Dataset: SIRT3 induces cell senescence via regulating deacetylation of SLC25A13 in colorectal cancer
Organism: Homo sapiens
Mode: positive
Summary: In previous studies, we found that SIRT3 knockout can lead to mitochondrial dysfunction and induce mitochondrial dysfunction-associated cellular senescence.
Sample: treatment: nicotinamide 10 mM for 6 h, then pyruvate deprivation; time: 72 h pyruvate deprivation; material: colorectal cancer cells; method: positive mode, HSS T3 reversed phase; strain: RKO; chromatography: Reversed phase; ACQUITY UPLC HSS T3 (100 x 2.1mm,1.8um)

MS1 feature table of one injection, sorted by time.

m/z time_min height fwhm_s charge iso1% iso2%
86.1224 3.45 4.3e5 22 - - -
202.1792 3.46 5.6e6 9 1 13 -
126.0546 3.46 2.2e6 11 - - -
132.0909 3.46 6.5e5 7 - - -
215.1382 3.46 4.6e5 11 - - -
123.0437 3.48 4.6e6 7 - - -
132.0962 3.48 2.9e6 14 - - -
269.1424 3.48 1.9e6 19 - - -
219.1329 3.48 7.7e5 10 - - -
132.1520 3.48 5.2e5 4 - - -
182.0717 3.49 3.5e5 6 - - -
660.9967 3.51 1.3e6 58 - - -
325.0416 3.51 4.6e5 11 - - -
278.5712 3.52 3.9e5 5 - - -
123.1165 3.52 3.6e5 11 - - -
101.0961 3.54 4.8e6 14 - - -
630.0676 3.54 4.3e6 53 - - -
101.0233 3.54 3.6e6 22 - - -
96.0445 3.54 1.4e6 298 - - -
90.0915 3.54 1.1e6 345 - - -
96.8414 3.54 9.2e5 4 - - -
90.0551 3.55 2.7e6 8 - - -
132.1056 3.55 1.8e6 12 - - -
97.0285 3.55 1.4e6 34 - - -
182.0721 3.55 4.5e5 5 - - -
186.0753 3.57 2.7e6 67 - - -
110.0599 3.57 1.8e6 26 - - -
129.0907 3.57 3.9e5 6 - - -
138.0543 3.58 2.7e6 25 - - -
103.0390 3.58 2.7e6 19 - - -
79.0546 3.58 1.3e6 133 - - -
150.0577 3.58 8.5e5 11 - - -
132.1066 3.60 4.1e6 22 - - -
113.0595 3.61 6.2e5 11 - - -
321.1641 3.61 4.0e5 8 - - -
190.0702 3.61 3.5e5 11 - - -
87.0807 3.62 2.8e6 25 1 4 -
233.1121 3.62 2.5e6 15 1 11 -
610.0906 3.62 1.1e6 27 - - -
184.0873 3.62 4.3e5 5 - - -
129.1270 3.64 5.0e5 8 - - -
182.0720 3.64 4.6e5 8 - - -
118.0860 3.65 3.3e6 8 - - -
91.0544 3.65 3.0e6 20 - - -
219.1734 3.65 4.6e5 142 - - -
132.0867 3.65 4.5e5 19 - - -
187.0957 3.65 3.7e5 6 - - -
123.0440 3.67 5.1e6 5 - - -
85.0287 3.67 2.8e6 32 - - -
129.0543 3.67 1.0e6 31 - - -
114.0912 3.67 8.2e5 125 - - -
646.0368 3.67 4.4e5 7 - - -
132.0961 3.68 5.2e6 11 - - -
154.0831 3.68 2.0e6 32 - - -
631.0708 3.68 9.6e5 35 - - -
188.0535 3.68 6.3e5 6 - - -
282.1183 3.70 4.9e6 12 1 13 -
376.1696 3.70 5.2e5 9 - - -
81.0702 3.71 5.4e6 4 - - -
132.1066 3.71 5.0e6 8 - - -
84.0448 3.71 4.5e6 6 - - -
132.0520 3.71 2.0e6 10 - - -
96.8412 3.71 1.2e6 4 - - -
150.0575 3.71 8.7e5 4 - - -
86.0710 3.71 4.4e5 5 - - -
75.0317 3.71 3.5e5 10 - - -
263.1952 3.73 2.7e6 12 1 17 -
269.2099 3.73 3.6e5 9 - - -
87.0937 3.74 8.4e5 8 - - -
313.1742 3.74 5.6e5 14 - - -
150.0768 3.74 3.7e5 10 - - -
456.1357 3.76 4.8e5 10 - - -
139.0861 3.76 4.4e5 4 - - -
81.0702 3.77 5.5e6 9 - - -
344.1087 3.77 1.2e6 42 - - -
132.0537 3.77 1.0e6 7 - - -
86.0996 3.77 9.9e5 5 - - -
263.1588 3.77 8.5e5 21 - - -
741.1846 3.77 4.6e5 25 - - -
418.3144 3.77 3.9e5 12 - - -
119.0489 3.79 3.6e6 23 - - -
147.0434 3.79 3.1e6 24 - - -
96.8410 3.80 9.2e5 4 - - -
141.0540 3.80 4.4e5 133 - - -
108.0443 3.82 1.2e6 26 - - -
155.0808 3.82 8.2e5 20 - - -
153.0401 3.83 6.3e5 16 - - -
132.0651 3.85 3.2e6 4 - - -
87.0443 3.85 2.0e6 255 - - -
115.0751 3.85 6.2e5 88 - - -
325.0416 3.85 5.7e5 11 - - -
120.9805 3.85 4.5e5 24 - - -
247.1277 3.85 4.2e5 9 - - -
239.1478 3.85 3.7e5 132 - - -
102.0550 3.86 4.1e6 13 - - -
99.0441 3.86 2.5e6 25 - - -
110.0599 3.86 2.2e6 129 - - -
126.0546 3.86 2.1e6 278 - - -
130.0858 3.86 2.1e6 188 - - -
124.0389 3.86 1.9e6 46 - - -
